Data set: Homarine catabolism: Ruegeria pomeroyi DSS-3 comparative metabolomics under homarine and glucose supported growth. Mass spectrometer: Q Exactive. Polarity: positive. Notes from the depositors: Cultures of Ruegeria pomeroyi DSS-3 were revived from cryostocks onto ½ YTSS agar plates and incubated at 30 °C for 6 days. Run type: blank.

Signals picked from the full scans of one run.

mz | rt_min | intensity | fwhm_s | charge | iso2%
140.1435 | 6.24 | 1.9e4 | 21 | - | -
60.0674 | 6.24 | 1.6e4 | 5 | - | -
151.1312 | 6.26 | 3.9e4 | 45 | - | -
144.1384 | 6.26 | 1.9e4 | 20 | - | -
202.1803 | 6.26 | 1.8e4 | 38 | - | -
105.0451 | 6.27 | 6.7e4 | 44 | - | -
198.1854 | 6.27 | 2.9e4 | 52 | - | -
332.1623 | 6.27 | 2.3e4 | 16 | - | -
438.3792 | 6.27 | 2.0e4 | 19 | - | -
371.3632 | 6.27 | 2.0e4 | 10 | - | -
680.4801 | 6.27 | 1.8e4 | 15 | - | -
65.0268 | 6.27 | 1.8e4 | 61 | - | -
197.1285 | 6.27 | 1.8e4 | 28 | - | -
82.0488 | 6.27 | 1.8e4 | 11 | - | -
95.0190 | 6.27 | 1.7e4 | 27 | - | -
72.0451 | 6.27 | 1.6e4 | 40 | - | -
380.3370 | 6.27 | 1.6e4 | 11 | - | -
102.0667 | 6.29 | 7.2e4 | 17 | - | -
398.3741 | 6.29 | 3.9e4 | 14 | - | -
109.1016 | 6.29 | 2.5e4 | 31 | - | -
89.0603 | 6.29 | 1.9e4 | 19 | - | -
242.1581 | 6.29 | 1.5e4 | 46 | - | -
401.8872 | 6.29 | 1.3e4 | 38 | - | -
158.1541 | 6.31 | 2.6e4 | 63 | - | -
353.3526 | 6.31 | 2.0e4 | 9 | - | -
278.2114 | 6.31 | 1.7e4 | 55 | - | -
121.0723 | 6.32 | 3.3e4 | 13 | - | -
151.0867 | 6.32 | 2.1e4 | 37 | - | -
150.0915 | 6.32 | 1.5e4 | 30 | - | -
212.1646 | 6.32 | 1.5e4 | 12 | - | -
139.1118 | 6.32 | 1.5e4 | 17 | - | -
89.1080 | 6.32 | 1.4e4 | 29 | - | -
195.0274 | 6.34 | 6.4e4 | 21 | - | -
112.0622 | 6.35 | 4.1e4 | 22 | - | -
164.1072 | 6.37 | 1.6e4 | 30 | - | -
182.1177 | 6.39 | 1.8e4 | 47 | - | -
408.3684 | 6.39 | 1.5e4 | 31 | - | -
120.0559 | 6.42 | 1.6e4 | 14 | - | -
240.2322 | 6.42 | 1.6e4 | 22 | - | -
69.0455 | 6.43 | 3.0e4 | 12 | - | -
101.1078 | 6.43 | 1.5e4 | 12 | - | -
132.0558 | 6.43 | 1.4e4 | 50 | - | -
243.2069 | 6.45 | 2.8e4 | 44 | - | -
240.1708 | 6.47 | 1.5e4 | 18 | - | -
133.0635 | 6.50 | 2.2e4 | 14 | - | -
315.3007 | 6.53 | 4.9e4 | 101 | 1 | -
268.1544 | 6.53 | 1.3e4 | 24 | - | -
111.0808 | 6.55 | 1.6e4 | 56 | - | -
198.1126 | 6.55 | 1.4e4 | 35 | - | -
134.0966 | 6.57 | 2.3e4 | 30 | - | -
257.1498 | 6.57 | 1.8e4 | 39 | - | -
225.1234 | 6.57 | 1.4e4 | 23 | - | -
139.0504 | 6.60 | 3.2e4 | 8 | - | -
405.1996 | 6.62 | 2.1e4 | 31 | - | -
211.1694 | 6.63 | 2.3e4 | 47 | - | -
255.0814 | 6.68 | 1.2e5 | 24 | 1 | -
233.0994 | 6.68 | 2.5e4 | 23 | - | -
191.1279 | 6.68 | 1.3e4 | 44 | - | -
172.0969 | 6.73 | 2.6e4 | 64 | - | -
107.9672 | 6.75 | 2.1e4 | 48 | - | -
149.0599 | 6.75 | 1.9e4 | 31 | - | -
237.1962 | 6.75 | 1.3e4 | 13 | - | -
327.1135 | 6.78 | 1.7e4 | 31 | - | -
154.1227 | 6.78 | 1.7e4 | 58 | - | -
272.2585 | 6.78 | 1.6e4 | 18 | - | -
132.0770 | 6.80 | 1.5e4 | 16 | - | -
136.0870 | 6.81 | 1.4e5 | 7 | - | -
151.0975 | 6.81 | 1.2e5 | 4 | - | -
154.0975 | 6.81 | 1.1e5 | 7 | - | -
126.0664 | 6.81 | 1.0e5 | 4 | - | -
169.1085 | 6.81 | 6.3e4 | 6 | - | -
108.0560 | 6.81 | 5.2e4 | 6 | - | -
153.0772 | 6.81 | 4.9e4 | 4 | - | -
150.1027 | 6.81 | 4.7e4 | 5 | - | -
126.1028 | 6.81 | 4.5e4 | 4 | - | -
232.1194 | 6.81 | 4.4e4 | 4 | - | -
117.0662 | 6.81 | 4.4e4 | 4 | - | -
128.0820 | 6.81 | 4.3e4 | 6 | - | -
100.0510 | 6.81 | 4.1e4 | 4 | - | -
103.0871 | 6.81 | 4.1e4 | 41 | - | -
176.0925 | 6.81 | 3.7e4 | 6 | - | -
204.1238 | 6.81 | 3.5e4 | 5 | - | -
139.0866 | 6.81 | 2.9e4 | 5 | - | -
85.0515 | 6.81 | 2.5e4 | 55 | - | -
144.0768 | 6.81 | 2.0e4 | 14 | - | -
127.0504 | 6.81 | 2.0e4 | 28 | - | -
142.0612 | 6.81 | 2.0e4 | 15 | - | -
129.1025 | 6.81 | 2.0e4 | 18 | - | -
121.0763 | 6.81 | 1.9e4 | 37 | - | -
120.0559 | 6.81 | 1.6e4 | 20 | - | -
105.0681 | 6.81 | 1.5e4 | 47 | - | -
117.1026 | 6.81 | 1.5e4 | 23 | - | -
169.0972 | 6.81 | 1.4e4 | 8 | - | -
156.1133 | 6.81 | 1.4e4 | 5 | - | -
133.0635 | 6.84 | 2.0e4 | 10 | - | -
225.1966 | 6.86 | 1.4e4 | 48 | - | -
113.0325 | 6.88 | 3.5e4 | 16 | - | -
165.1388 | 6.89 | 2.0e4 | 62 | - | -
167.1544 | 6.89 | 1.7e4 | 42 | - | -
538.1637 | 6.89 | 1.6e4 | 18 | - | -
